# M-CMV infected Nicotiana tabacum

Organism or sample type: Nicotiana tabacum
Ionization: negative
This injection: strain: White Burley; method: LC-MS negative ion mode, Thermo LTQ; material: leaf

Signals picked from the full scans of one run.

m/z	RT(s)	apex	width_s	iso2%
411.1	322	1.4e3	2	-
905.8	322	1.2e3	2	-
671.6	323	7.3e3	2	-
888.3	323	4.8e3	4	-
756.7	323	3.2e3	3	-
971.5	323	3.2e3	3	-
474.4	323	3.2e3	3	-
181.2	323	2.7e3	18	-
275.3	323	5.7e3	2	-
411.6	323	4.0e3	2	-
707.6	323	3.4e3	3	-
695.6	323	3.0e3	3	-
615.6	323	2.7e3	5	-
188.2	323	2.4e3	7	-
931.7	323	2.3e3	5	-
513.4	323	1.8e3	3	-
130.1	323	1.7e3	7	-
650.7	323	1.7e3	5	-
619.8	323	1.7e3	2	-
899.6	323	1.7e3	4	-
753.5	323	1.5e3	4	-
630.4	323	5.8e3	2	-
720.6	323	4.4e3	7	-
631.5	323	4.1e3	6	-
109.0	323	3.5e3	70	-
412.8	323	3.5e3	4	-
125.0	323	2.7e3	12	-
835.6	323	2.5e3	3	-
366.5	323	2.4e3	4	-
414.7	323	2.4e3	2	-
384.3	323	2.4e3	6	-
618.7	323	2.2e3	3	-
491.4	323	2.1e3	10	-
623.8	323	1.8e3	5	-
820.9	323	1.7e3	3	-
247.2	323	1.2e3	3	-
585.4	324	5.2e3	3	-
721.5	324	4.8e3	3	-
389.2	324	3.8e3	2	-
471.4	324	3.4e3	6	-
676.7	324	3.2e3	2	-
661.6	324	3.2e3	3	-
892.7	324	3.1e3	3	-
555.6	324	2.4e3	4	-
528.7	324	2.2e3	4	-
878.7	324	1.8e3	5	-
732.4	324	1.5e3	3	-
700.5	324	6.7e3	2	28
469.3	324	5.7e3	4	-
338.4	324	5.5e3	2	-
729.5	324	5.3e3	1	-
482.5	324	4.6e3	2	-
553.4	324	3.4e3	6	-
489.5	324	3.0e3	10	-
453.5	324	3.0e3	4	-
901.0	324	2.9e3	2	-
515.5	324	2.4e3	10	-
779.7	324	1.6e3	10	-
360.4	325	5.2e3	2	-
337.4	325	4.8e3	5	-
351.4	325	4.6e3	3	-
90.3	325	4.0e3	4	-
776.2	325	3.6e3	2	-
451.5	325	2.6e3	5	-
850.1	325	2.3e3	4	-
303.3	325	2.1e3	5	-
545.4	325	1.4e3	5	-
793.8	325	4.0e3	2	-
739.5	325	2.9e3	7	-
755.5	325	2.4e3	5	-
259.3	325	1.5e3	3	-
705.5	325	1.5e3	4	-
827.6	325	1.4e3	2	-
398.5	325	6.9e3	2	-
790.8	325	6.5e3	4	-
709.6	325	6.0e3	6	-
609.0	325	4.8e3	3	-
554.3	325	4.5e3	2	-
527.5	325	4.3e3	6	-
819.7	325	4.1e3	5	-
872.3	325	4.0e3	9	-
763.7	325	3.9e3	6	-
532.2	325	3.3e3	2	-
927.6	325	3.1e3	10	-
144.1	325	2.7e3	5	-
971.0	325	2.2e3	4	-
141.0	325	2.1e3	27	-
440.7	325	1.5e3	4	-
649.9	326	4.0e3	3	-
972.3	326	3.9e3	3	-
396.4	326	3.6e3	6	-
730.6	326	2.8e3	4	-
581.6	326	2.2e3	3	-
931.1	326	2.1e3	5	-
711.6	326	5.9e3	6	-
395.4	326	5.3e3	2	-
286.4	326	5.2e3	2	-
529.4	326	5.2e3	4	-
651.0	326	4.2e3	2	-
674.2	326	3.8e3	3	-
643.7	326	2.9e3	2	-
922.3	326	2.4e3	4	-
592.9	326	2.2e3	2	-
938.3	326	1.6e3	5	-
382.4	326	1.3e3	6	-
673.6	327	6.1e3	2	-
476.5	327	6.0e3	2	-
265.3	327	5.7e3	2	-
640.7	327	5.3e3	4	-
541.5	327	5.2e3	4	-
727.7	327	4.9e3	5	-
226.3	327	4.5e3	5	-
385.4	327	4.1e3	4	-
639.4	327	3.4e3	3	-
625.8	327	2.8e3	3	-
820.6	327	2.6e3	4	-
835.8	327	2.3e3	6	-
223.2	327	2.3e3	9	-
376.7	327	2.3e3	4	-
493.5	327	2.0e3	4	-
865.5	327	1.5e3	2	-
535.3	327	3.1e3	6	-
624.3	327	2.9e3	2	-
689.9	327	2.7e3	4	-
755.7	327	2.3e3	3	-
764.8	327	2.1e3	2	-
153.1	327	2.0e3	19	-
438.7	327	1.9e3	3	-
767.6	327	1.8e3	7	-
725.6	327	5.6e3	5	-
511.5	327	4.1e3	3	-
336.4	327	2.7e3	5	-
531.4	327	2.6e3	3	-
365.3	327	2.1e3	2	-
925.4	327	1.6e3	3	-
681.0	328	6.9e3	3	-
262.3	328	6.7e3	3	-
872.7	328	6.5e3	2	-
172.4	328	5.7e3	4	-
749.5	328	5.3e3	3	-
731.7	328	4.6e3	7	-
690.8	328	3.8e3	4	-
399.8	328	3.7e3	3	-
747.3	328	2.8e3	3	-
362.5	328	2.6e3	3	-
967.6	328	2.4e3	4	-
692.6	328	2.2e3	3	-
201.2	328	2.1e3	6	-
829.6	328	2.0e3	3	-
919.7	328	2.0e3	3	-
804.8	328	1.8e3	3	-
426.4	328	1.7e3	6	-
837.6	328	3.2e3	7	-
743.6	328	2.7e3	7	-
617.5	328	2.3e3	7	-
516.9	329	7.3e3	2	-
380.4	329	6.2e3	3	-
455.3	329	6.0e3	3	-
707.5	329	3.5e3	5	-
603.1	329	3.2e3	2	-
957.5	329	2.4e3	5	-
363.1	329	2.3e3	4	-
191.1	329	1.9e3	3	-
585.7	329	1.7e3	4	-
769.5	329	4.3e3	8	-
752.6	329	3.1e3	4	-
779.6	329	2.5e3	7	-
989.0	329	2.4e3	4	-
701.3	329	1.8e3	4	-
586.7	329	1.6e3	3	-
132.1	329	1.5e3	3	-
369.3	329	7.4e3	2	-
771.0	329	2.3e3	2	-
90.0	329	2.1e3	6	-
747.7	329	2.0e3	3	-
370.5	330	7.2e3	2	-
367.4	330	4.9e3	11	-
813.7	330	3.8e3	4	-
954.4	330	3.3e3	4	-
368.6	330	3.1e3	8	-
956.9	330	2.5e3	6	-
128.2	330	2.1e3	3	-
503.4	330	2.0e3	4	-
851.5	330	1.9e3	3	-
822.8	330	7.3e3	2	-
457.4	330	6.7e3	2	-
464.6	330	6.2e3	5	-
400.2	330	5.3e3	7	-
721.7	330	5.2e3	5	-
784.6	330	4.9e3	5	-
708.8	330	4.8e3	8	-
912.2	330	3.3e3	4	-
778.6	330	3.1e3	20	-
898.5	330	3.1e3	4	-
319.5	330	2.7e3	7	-
805.9	330	2.6e3	3	-
479.3	330	2.1e3	2	-
836.5	330	2.1e3	3	-
858.4	331	5.2e3	2	-
625.1	331	4.6e3	2	-
955.6	331	3.7e3	3	-
711.8	331	7.3e3	2	-
885.9	331	6.5e3	3	-
783.7	331	5.3e3	2	-
831.0	331	5.0e3	4	-
673.0	331	4.9e3	2	-
732.9	331	3.1e3	4	-
408.3	331	3.1e3	4	-
788.9	331	2.8e3	5	-
807.3	331	2.2e3	2	-
814.7	331	2.1e3	4	-
100.0	331	1.4e3	4	-
581.5	331	5.6e3	2	-
463.5	331	4.0e3	5	-
342.5	331	3.3e3	3	-
437.5	331	3.3e3	4	-
819.5	331	3.0e3	5	-
377.4	331	2.9e3	3	-
545.5	331	2.8e3	4	-
881.8	331	2.0e3	8	-
416.3	331	1.7e3	7	-
541.4	331	1.7e3	2	-
880.6	331	1.6e3	2	-
597.5	332	7.1e3	1	-
547.9	332	6.9e3	1	-
372.4	332	6.7e3	4	-
638.8	332	6.4e3	7	-
296.6	332	5.5e3	2	-
776.4	332	5.1e3	9	-
810.7	332	4.5e3	7	-
633.8	332	4.4e3	7	-
439.5	332	4.3e3	2	-
715.7	332	4.1e3	6	-
782.7	332	4.1e3	9	-
927.3	332	3.5e3	2	-
932.1	332	3.4e3	4	-
440.7	332	3.0e3	3	-
465.6	332	2.7e3	6	-
942.8	332	2.7e3	4	-
694.8	332	2.7e3	10	-
626.8	332	2.6e3	2	-
897.4	332	2.5e3	5	-
264.4	332	2.4e3	5	-
606.7	332	2.3e3	7	-
553.6	332	2.2e3	5	-
958.4	332	2.2e3	6	-
88.0	332	2.1e3	2	-
412.9	332	2.0e3	2	-
336.6	332	1.7e3	2	-
225.2	332	1.4e3	5	-
496.4	332	6.8e3	2	-
611.3	332	6.1e3	4	-
519.6	332	5.8e3	8	-
841.7	332	5.8e3	4	-
762.7	332	4.6e3	7	-
361.4	332	4.2e3	6	-
693.4	332	4.1e3	5	-
865.5	332	3.7e3	7	-
729.9	332	3.3e3	2	-
665.9	332	3.2e3	5	-
391.5	332	3.1e3	6	-
114.1	332	2.9e3	17	-
250.4	332	2.9e3	6	-
905.5	332	2.6e3	4	-
764.9	332	2.6e3	2	-
593.8	332	2.3e3	3	-
929.7	332	2.1e3	10	-
706.8	332	2.1e3	3	-
756.8	332	2.1e3	4	-
904.5	332	1.8e3	3	-
878.8	332	1.8e3	2	-
793.0	333	7.2e3	3	-
797.6	333	6.6e3	4	-
356.5	333	6.5e3	4	-
690.8	333	3.3e3	3	-
312.5	333	2.8e3	5	-
150.1	333	2.5e3	4	-
376.3	333	2.1e3	8	-
349.4	333	5.8e3	3	-
845.0	333	4.8e3	5	-
734.7	333	4.3e3	4	-
737.6	333	4.0e3	5	-
748.5	333	3.1e3	4	-
551.6	333	1.6e3	4	-
637.0	333	7.3e3	4	-
523.5	333	5.3e3	4	-
846.2	333	5.2e3	4	-
889.3	333	4.7e3	25	-
249.3	333	4.1e3	8	-
589.5	333	3.0e3	5	-
687.5	333	2.6e3	3	-
892.8	333	2.3e3	6	-
500.5	333	2.0e3	3	-
809.7	334	6.1e3	12	-
615.6	334	5.4e3	2	-
497.5	334	4.7e3	4	-
639.6	334	4.5e3	4	-
651.4	334	4.0e3	2	-
811.8	334	3.7e3	5	-
733.6	334	2.9e3	13	-
771.4	334	2.5e3	2	-
442.8	334	2.1e3	4	-
686.7	334	1.9e3	2	-
879.7	334	1.9e3	3	-
816.0	334	4.9e3	7	-
419.6	334	4.4e3	7	-
824.6	334	3.4e3	4	-
182.2	334	3.2e3	17	-
801.6	334	2.3e3	5	-
148.1	334	1.8e3	4	-
894.7	334	1.7e3	5	-
425.5	335	7.0e3	2	-
818.3	335	6.7e3	2	-
807.7	335	5.9e3	2	-
424.5	335	5.7e3	3	-
449.5	335	5.2e3	7	-
903.6	335	5.1e3	5	-
691.6	335	3.9e3	6	-
836.8	335	3.6e3	4	-
557.1	335	3.1e3	2	-
289.3	335	2.1e3	3	-
817.4	335	5.8e3	2	-
917.6	335	5.0e3	2	-
131.1	335	4.7e3	17	-
954.2	335	3.7e3	4	-
943.4	335	3.7e3	3	-
891.6	335	3.0e3	7	-
819.8	335	2.9e3	5	-
607.0	335	2.7e3	3	-
189.1	335	2.5e3	18	-
98.0	335	1.2e3	3	-
803.6	336	7.1e3	2	-
714.6	336	7.0e3	2	-
623.0	336	7.0e3	2	-
884.6	336	5.0e3	8	-
415.2	336	4.9e3	5	-
691.2	336	3.9e3	2	-
952.9	336	3.4e3	4	-
162.1	336	2.7e3	7	-
770.7	336	2.3e3	3	-
619.6	336	2.2e3	4	-
779.6	336	2.1e3	2	-
652.7	336	1.9e3	6	-
707.6	336	1.9e3	2	-
351.4	336	5.6e3	3	-
399.4	336	3.9e3	5	-
577.7	336	3.1e3	3	-
629.5	336	2.4e3	7	-
901.5	336	2.4e3	9	-
802.5	336	2.0e3	9	-
864.4	336	4.6e3	6	-
429.0	336	3.7e3	3	-
689.2	336	3.4e3	14	-
765.7	336	3.1e3	3	-
130.1	336	2.6e3	6	-
754.8	336	2.1e3	3	-
613.8	336	2.1e3	3	-
321.4	337	6.0e3	2	-
858.2	337	4.3e3	2	-
685.1	337	3.8e3	9	-
651.7	337	3.6e3	2	-
432.7	337	3.5e3	8	-
957.0	337	2.9e3	6	-
90.1	337	2.5e3	5	-
999.6	337	2.2e3	4	-
538.7	337	2.2e3	12	-
414.5	337	2.0e3	7	-
898.3	337	1.9e3	3	-
864.0	337	6.3e3	5	-
740.8	337	5.7e3	6	-
711.6	337	4.4e3	7	-
664.1	337	4.3e3	7	-
883.6	337	3.0e3	2	-
757.5	337	2.8e3	5	-
671.8	337	2.0e3	3	-
627.3	338	6.4e3	2	-
983.4	338	4.7e3	5	-
169.0	338	1.8e3	4	-
842.8	338	1.7e3	6	-
793.0	338	4.9e3	7	-
537.5	338	4.3e3	7	-
591.5	338	3.3e3	3	-
356.4	338	2.9e3	2	-
826.8	338	2.9e3	8	-
309.4	338	2.5e3	9	-
965.8	338	2.0e3	3	-
174.1	338	1.9e3	9	-
463.6	338	7.3e3	2	-
443.5	338	3.9e3	4	-
932.8	338	2.7e3	3	-
869.7	338	2.6e3	3	-
421.5	338	2.6e3	9	-
850.4	338	2.6e3	7	-
798.7	338	2.4e3	3	-
435.5	338	2.4e3	6	-
197.2	338	2.2e3	4	-
549.5	338	1.7e3	4	-
455.4	338	1.6e3	5	-
354.9	339	6.2e3	6	-
535.3	339	5.8e3	2	-
